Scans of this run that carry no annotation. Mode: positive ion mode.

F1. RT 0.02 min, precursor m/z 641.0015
M/Z: 582.0184 602.0224 603.0190 622.0313 637.9764 641.0036
Relative intensity: 93 1000 104 62 56 147

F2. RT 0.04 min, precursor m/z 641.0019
M/Z: 455.9891 518.0043 540.0080 562.0226 582.0202 602.0231 603.0234 622.0255 640.9988
Relative intensity: 69 90 70 52 130 1000 244 57 57

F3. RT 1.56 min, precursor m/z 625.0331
M/Z: 540.0059 622.0294 623.0324
Relative intensity: 101 1000 172

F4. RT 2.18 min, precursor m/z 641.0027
M/Z: 540.0064 582.0175 602.0198 603.0246 640.9992
Relative intensity: 64 60 1000 141 103

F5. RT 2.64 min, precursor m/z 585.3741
M/Z: 102.0925 123.1175 184.1729 202.1062 284.1859 302.1960 385.2699 386.2690 402.2056 558.0153 585.3749
Relative intensity: 352 62 71 414 153 78 112 49 43 132 1000

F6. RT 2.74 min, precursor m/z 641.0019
M/Z: 455.9950 518.0043 540.0095 582.0219 602.0237 603.0231 622.0332
Relative intensity: 48 84 99 120 1000 133 54

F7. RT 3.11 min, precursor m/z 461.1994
M/Z: 89.0617 110.0728 459.1851 461.1991
Relative intensity: 23 22 434 1000

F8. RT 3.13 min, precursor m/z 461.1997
M/Z: 89.0618 459.1820 461.2001
Relative intensity: 45 426 1000

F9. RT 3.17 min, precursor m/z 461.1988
M/Z: 102.0956 459.1839 461.1995
Relative intensity: 31 124 1000

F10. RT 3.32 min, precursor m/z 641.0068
M/Z: 518.0018 537.9993 542.0158 582.0204 602.0237 603.0286 637.2740 638.2686 639.2869 640.9988
Relative intensity: 58 54 52 73 1000 96 152 205 102 64

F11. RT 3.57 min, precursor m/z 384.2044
M/Z: 177.1129 202.1108 277.0972 331.2141 381.7000 382.2154 384.2052
Relative intensity: 145 220 177 358 340 175 1000

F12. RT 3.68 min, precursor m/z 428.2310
M/Z: 133.0859 177.1107 202.1089 251.0826 262.1231 277.0941 425.2175 425.7230 426.2253 426.7247 428.2302
Relative intensity: 90 97 80 58 47 66 267 199 59 53 1000

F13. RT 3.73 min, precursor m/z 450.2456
M/Z: 89.0608 131.0716 133.0852 155.0712 174.0758 177.1127 202.1086 218.0992 240.1117 251.0821 277.0925 391.1614 447.2363 447.7422 448.2346 450.2451
Relative intensity: 79 50 105 78 41 45 49 40 38 37 56 43 353 169 62 1000

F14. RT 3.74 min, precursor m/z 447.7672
M/Z: 89.0610 133.0864 177.1120 202.1089 221.1373 240.1133 251.0783 359.2523
Relative intensity: 903 1000 368 376 320 312 344 312

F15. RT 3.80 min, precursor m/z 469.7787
M/Z: 102.0919 133.0858 174.0725 202.1065
Relative intensity: 784 1000 721 847

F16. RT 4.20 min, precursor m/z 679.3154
M/Z: 129.1011 677.2957 679.3167
Relative intensity: 48 49 1000

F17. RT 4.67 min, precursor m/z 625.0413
M/Z: 540.0064 622.0295 623.0327
Relative intensity: 101 1000 176

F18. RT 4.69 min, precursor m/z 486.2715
M/Z: 121.0487 446.8582 484.2530 486.2731
Relative intensity: 54 55 106 1000

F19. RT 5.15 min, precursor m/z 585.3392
M/Z: 123.1169 159.0624 176.0938 202.1053 216.1216 217.1272 242.1369 324.2132 371.2173 558.0123 585.3392
Relative intensity: 141 71 48 126 1000 146 78 85 114 181 273

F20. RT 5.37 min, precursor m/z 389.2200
M/Z: 307.4973 389.2188
Relative intensity: 29 1000

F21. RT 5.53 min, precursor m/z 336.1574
M/Z: 81.0714 84.0861 123.1152 124.1126 125.1145 136.0517 137.0562 138.0491
Relative intensity: 85 59 107 558 54 1000 65 331

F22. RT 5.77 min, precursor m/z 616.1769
M/Z: 393.9693 475.9951 477.9907 540.0042 555.1642 557.1635 558.0137 558.1668 559.1732 614.1819 616.1776
Relative intensity: 21 16 25 50 15 344 19 124 22 67 1000

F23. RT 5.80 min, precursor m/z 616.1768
M/Z: 498.1520 540.0059 555.1664 557.1645 558.0153 558.1674 559.1689 614.1819 616.1766
Relative intensity: 16 41 26 351 20 129 25 76 1000

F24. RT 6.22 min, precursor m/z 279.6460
M/Z: 86.0979 93.0709 104.1083 112.9911 118.9213 124.9990 131.0016 136.9310 139.0317 149.0131 154.9396 162.9487 163.0153 172.9519 180.9570 184.0732 185.0788 190.9644 198.9690 210.9710 216.9772 224.1006 228.9769 240.1022
Relative intensity: 109 91 584 229 73 274 148 395 176 135 307 124 102 431 193 1000 70 206 159 184 262 93 207 79

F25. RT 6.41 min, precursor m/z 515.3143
M/Z: 86.0984 104.1078 146.9814 313.2733 459.2484 460.2538 478.3297 515.3161
Relative intensity: 72 480 194 236 1000 148 82 48

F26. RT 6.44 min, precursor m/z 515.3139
M/Z: 86.0978 104.1077 146.9807 184.0727 313.2735 459.2480 460.2516 478.3280
Relative intensity: 68 362 228 43 259 1000 138 49

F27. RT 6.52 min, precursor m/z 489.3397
M/Z: 104.1087 184.0735 284.2961 419.1783 421.1754 437.1886 451.2167 489.3387
Relative intensity: 63 75 37 106 37 37 33 1000

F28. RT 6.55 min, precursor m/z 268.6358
M/Z: 86.0983 104.1072 112.9916 118.9215 124.9993 131.0031 136.9313 149.0144 154.9417 162.9458 172.9528 180.9577 184.0734 188.9234 190.9609 198.9658 216.9781 228.9773
Relative intensity: 206 873 312 307 216 172 402 178 733 379 443 278 1000 258 418 273 722 386

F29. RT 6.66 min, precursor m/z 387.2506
M/Z: 88.0771 114.0909 132.1022 133.1047 150.1111 283.2628 284.2667
Relative intensity: 64 123 746 55 57 1000 186

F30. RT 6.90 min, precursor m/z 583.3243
M/Z: 83.0884 98.9852 155.0099 157.0164 184.0723 185.0791 186.1089 217.1053 267.2674 341.3061 342.3090 421.2705 477.2312 495.2404 558.0227 581.3680
Relative intensity: 63 93 1000 40 483 50 48 47 99 277 102 64 96 91 87 44

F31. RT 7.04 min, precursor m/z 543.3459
M/Z: 86.0979 104.1077 146.9812 341.3042 487.2797 488.2830 506.3586 543.3474
Relative intensity: 55 438 166 202 1000 142 45 50

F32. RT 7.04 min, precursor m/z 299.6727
M/Z: 86.0963 104.1080 112.9912 118.9214 124.9979 131.0019 136.9307 139.0311 149.0118 150.0384 154.9413 162.9469 167.0239 172.9513 180.9567 184.0723 185.0730 190.9622 192.9560 198.9664 210.9653 216.9780 228.9783 240.0995 246.9873 254.9953 258.0377 299.6721
Relative intensity: 83 710 299 102 224 291 181 159 192 64 281 129 130 282 173 1000 52 290 110 194 127 322 252 117 67 67 59 59

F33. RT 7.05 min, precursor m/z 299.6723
M/Z: 86.0989 104.1074 112.9916 118.9200 124.9996 131.0007 136.9307 139.0302 149.0114 154.9428 162.9442 163.0141 167.0168 172.9516 180.9571 184.0731 190.9609 198.9680 210.9675 216.9770 226.0078 228.9799 246.9872 254.9894 258.0402
Relative intensity: 85 473 290 76 113 212 300 115 290 343 121 75 75 285 283 1000 234 209 110 202 69 153 79 72 87

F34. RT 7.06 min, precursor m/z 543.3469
M/Z: 86.0984 104.1076 146.9808 341.3046 487.2799 488.2833
Relative intensity: 66 342 221 226 1000 133

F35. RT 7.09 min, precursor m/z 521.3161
M/Z: 86.0981 104.1076 125.0000 184.0728 341.3046
Relative intensity: 42 193 49 1000 53

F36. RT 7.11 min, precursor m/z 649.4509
M/Z: 184.0730 185.0775 646.4079 649.4507
Relative intensity: 1000 50 67 642

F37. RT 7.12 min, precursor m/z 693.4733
M/Z: 184.0720 185.0779 341.3033 693.4727
Relative intensity: 1000 67 57 243

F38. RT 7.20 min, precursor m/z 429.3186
M/Z: 86.0990 184.0723 429.3181
Relative intensity: 44 103 1000

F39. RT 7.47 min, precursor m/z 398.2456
M/Z: 184.0733 337.2028 398.2447
Relative intensity: 62 25 1000

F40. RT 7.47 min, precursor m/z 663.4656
M/Z: 124.9993 184.0729 185.0756 285.3344 341.3040 354.2941 477.3583 478.3621 663.4661
Relative intensity: 14 261 16 19 15 13 25 15 1000

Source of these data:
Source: Mus musculus
Acquired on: impact
Preparation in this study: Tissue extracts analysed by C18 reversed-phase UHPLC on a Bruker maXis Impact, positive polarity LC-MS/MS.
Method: C18 RP-UHPLC positive maXis Impact
Material: uterus
Repository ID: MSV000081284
